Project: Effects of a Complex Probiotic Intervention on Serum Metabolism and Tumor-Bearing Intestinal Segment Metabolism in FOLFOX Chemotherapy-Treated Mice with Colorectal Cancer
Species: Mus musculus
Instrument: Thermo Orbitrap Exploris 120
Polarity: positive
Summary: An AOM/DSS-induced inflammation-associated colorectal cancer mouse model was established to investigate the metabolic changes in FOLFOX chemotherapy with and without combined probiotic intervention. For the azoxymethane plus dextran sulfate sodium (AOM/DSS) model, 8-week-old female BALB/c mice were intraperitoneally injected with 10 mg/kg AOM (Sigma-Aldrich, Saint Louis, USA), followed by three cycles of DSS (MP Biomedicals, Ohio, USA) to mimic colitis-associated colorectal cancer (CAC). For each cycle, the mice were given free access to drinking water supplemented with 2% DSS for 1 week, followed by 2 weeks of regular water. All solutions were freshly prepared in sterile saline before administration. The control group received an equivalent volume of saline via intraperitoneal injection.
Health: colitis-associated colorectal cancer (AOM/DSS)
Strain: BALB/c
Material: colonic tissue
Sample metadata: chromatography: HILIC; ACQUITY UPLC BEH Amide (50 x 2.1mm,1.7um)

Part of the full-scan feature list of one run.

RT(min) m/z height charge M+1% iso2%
3.04 433.845 2.8e5 - - -
3.04 476.782 2.7e5 - - -
3.04 870.636 2.7e5 - - -
3.04 293.858 2.6e5 - - -
3.04 566.707 2.4e5 - - -
3.04 710.794 2.3e5 - - -
3.04 614.813 2.3e5 - - -
3.04 1066.599 2.2e5 - - -
3.04 732.720 2.1e5 - - -
3.04 138.931 1.9e5 - - -
3.04 432.792 1.7e5 - - -
3.04 276.907 1.6e5 - - -
3.04 910.576 1.5e5 - - -
3.04 431.770 1.4e5 - - -
3.05 180.871 2.2e6 - - -
3.05 274.852 1.6e6 - - -
3.05 474.764 1.3e6 - - -
3.05 770.677 7.9e5 - - -
3.05 510.741 7.7e5 - - -
3.05 634.741 7.5e5 1 15 -
3.05 672.697 7.4e5 - - -
3.05 772.657 5.9e5 - - -
3.05 476.763 5.6e5 - - -
3.05 572.739 5.5e5 - - -
3.05 182.888 4.6e5 - - -
3.05 220.941 3.8e5 - - -
3.05 378.842 3.8e5 - - -
3.05 296.066 3.6e5 - - -
3.05 280.865 3.3e5 - - -
3.05 246.156 3.2e5 - - -
3.05 468.731 2.8e5 - - -
3.05 334.814 2.8e5 - - -
3.05 512.720 2.7e5 - - -
3.05 184.885 2.4e5 - - -
3.05 434.829 2.4e5 - - -
3.05 178.863 2.3e5 - - -
3.05 208.013 2.1e5 - - -
3.05 416.761 1.9e5 - - -
3.05 331.209 1.9e5 - - -
3.05 152.022 1.7e5 - - -
3.05 475.760 1.6e5 - - -
3.05 734.699 1.6e5 - - -
3.06 338.076 1.1e6 - - -
3.06 636.718 6.8e5 1 12 -
3.06 674.676 5.3e5 - - -
3.06 222.823 4.8e5 - - -
3.06 574.717 4.5e5 - - -
3.06 138.919 4.3e5 - - -
3.06 536.763 4.0e5 - - -
3.06 812.590 3.3e5 - - -
3.06 550.676 2.5e5 - - -
3.06 612.675 2.5e5 - - -
3.06 98.926 2.5e5 - - -
3.06 224.821 2.4e5 - - -
3.06 538.765 1.6e5 - - -
3.06 742.652 1.5e5 - - -
3.07 86.909 1.7e6 - - -
3.07 476.744 1.5e6 - - -
3.07 414.743 1.5e6 - - -
3.07 376.788 1.3e6 - - -
3.07 276.831 9.7e5 - - -
3.07 234.840 9.1e5 - - -
3.07 576.699 8.4e5 - - -
3.07 478.742 7.1e5 - - -
3.07 416.742 6.8e5 - - -
3.07 514.699 6.3e5 - - -
3.07 318.783 5.0e5 - - -
3.07 378.786 4.7e5 - - -
3.07 738.654 4.7e5 - - -
3.07 516.698 4.4e5 - - -
3.07 538.743 3.8e5 - - -
3.07 278.829 3.2e5 - - -
3.07 878.567 2.9e5 - - -
3.07 454.697 2.9e5 - - -
3.07 438.788 2.7e5 - - -
3.07 614.652 2.4e5 - - -
3.07 616.653 1.9e5 - - -
3.07 814.571 1.7e5 - - -
3.07 680.652 1.6e5 - - -
3.07 374.750 1.6e5 - - -
3.07 418.740 1.4e5 - - -
3.07 976.530 1.4e5 - - -
3.08 638.699 1.4e6 - - -
3.08 640.698 8.4e5 - - -
3.08 676.654 7.5e5 - - -
3.08 452.699 5.1e5 - - -
3.08 578.698 5.1e5 - - -
3.08 678.653 4.8e5 - - -
3.08 776.610 4.3e5 - - -
3.08 778.610 3.3e5 - - -
3.08 876.569 3.1e5 - - -
3.08 338.832 3.0e5 - - -
3.08 373.132 2.7e5 - - -
3.08 642.696 2.2e5 - - -
3.08 540.741 1.7e5 - - -
3.08 416.864 1.4e5 - - -
3.09 174.123 8.6e5 - - -
3.09 129.113 8.0e5 - - -
3.09 255.145 3.9e5 - - -
3.09 98.071 2.4e5 - - -
3.09 164.109 1.6e5 - - -
3.09 277.104 1.6e5 - - -
3.10 162.112 1.8e6 - - -
3.10 99.091 4.2e5 - - -
3.10 127.050 3.9e5 - - -
3.10 188.128 3.4e5 - - -
3.10 740.653 2.5e5 - - -
3.10 161.092 2.4e5 - - -
3.10 377.783 2.1e5 - - -
3.10 232.001 1.4e5 - - -
3.11 286.105 1.5e6 - - -
3.11 85.131 1.5e6 - - -
3.11 639.696 4.2e5 - - -
3.11 260.171 3.6e5 - - -
3.11 838.612 3.2e5 1 32 77
3.11 577.695 2.5e5 - - -
3.11 677.651 2.5e5 - - -
3.11 142.035 2.3e5 - - -
3.11 396.790 2.3e5 - - -
3.11 622.726 2.2e5 - - -
3.11 335.791 2.2e5 - - -
3.11 641.695 2.2e5 - - -
3.11 877.568 1.5e5 - - -
3.11 560.725 1.5e5 - - -
3.11 515.695 1.5e5 - - -
3.12 415.738 5.3e5 - - -
3.12 333.793 5.2e5 - - -
3.12 477.739 3.5e5 - - -
3.12 354.780 3.2e5 - - -
3.12 417.737 2.4e5 - - -
3.12 777.609 2.2e5 - - -
3.12 679.650 1.7e5 - - -
3.12 479.737 1.6e5 - - -
3.12 660.680 1.6e5 - - -
3.12 308.197 1.6e5 - - -
3.12 256.082 1.5e5 - - -
3.12 158.012 1.4e5 - - -
3.14 114.031 1.4e6 - - -
3.14 218.138 9.8e5 1 11 -
3.14 199.001 1.7e5 - - -
3.14 200.023 1.6e5 - - -
3.14 274.151 1.6e5 - - -
3.15 122.081 3.8e5 - - -
3.15 277.826 3.2e5 - - -
3.15 125.086 2.3e5 - - -
3.15 77.073 1.6e5 - - -
3.16 130.086 1.2e6 1 7 -
3.16 83.120 9.7e5 - - -
3.16 167.244 8.9e5 - - -
3.16 195.881 5.0e5 - - -
3.16 146.027 1.7e5 - - -
3.16 232.167 1.5e5 - - -
3.17 146.081 6.2e5 - - -
3.17 177.087 2.9e5 - - -
3.17 260.124 1.8e5 - - -
3.17 398.769 1.7e5 - - -
3.18 298.813 9.7e5 - - -
3.18 131.118 3.6e5 - - -
3.18 300.811 2.6e5 - - -
3.18 259.140 2.3e5 - - -
3.19 196.097 6.0e5 - - -
3.19 186.112 2.3e5 - - -
3.19 369.987 1.8e5 - - -
3.19 302.218 1.8e5 - - -
3.20 283.062 1.1e6 - - -
3.20 184.090 1.1e6 1 9 7
3.20 201.117 6.6e5 - - -
3.20 212.091 5.9e5 - - -
3.20 170.117 4.6e5 - - -
3.20 228.080 3.1e5 - - -
3.20 276.065 3.1e5 - - -
3.20 277.049 2.0e5 - - -
3.20 202.118 1.8e5 - - -
3.20 195.076 1.8e5 - - -
3.20 212.851 1.7e5 - - -
3.20 399.765 1.7e5 - - -
3.20 100.075 1.5e5 - - -
3.22 198.076 9.4e5 - - -
3.22 199.119 4.8e5 - - -
3.22 274.274 4.3e5 1 21 -
3.22 216.868 4.2e5 - - -
3.22 157.097 2.7e5 - - -
3.22 297.144 2.1e5 - - -
3.22 144.102 2.1e5 - - -
3.22 317.819 2.0e5 - - -
3.22 88.087 2.0e5 - - -
3.22 130.159 2.0e5 - - -
3.22 129.102 1.8e5 - - -
3.22 194.117 1.7e5 - - -
3.22 294.181 1.7e5 - - -
3.22 141.066 1.4e5 - - -
3.22 174.149 1.3e5 - - -
3.23 83.060 2.2e6 1 5 -
3.23 70.065 2.0e6 1 6 -
3.23 112.087 1.9e6 1 6 5
3.23 118.086 1.7e6 1 5 -
3.23 104.070 1.6e6 - - -
3.23 74.096 1.2e6 - - -
3.23 75.055 1.1e6 - - -
3.23 160.108 7.9e5 - - -
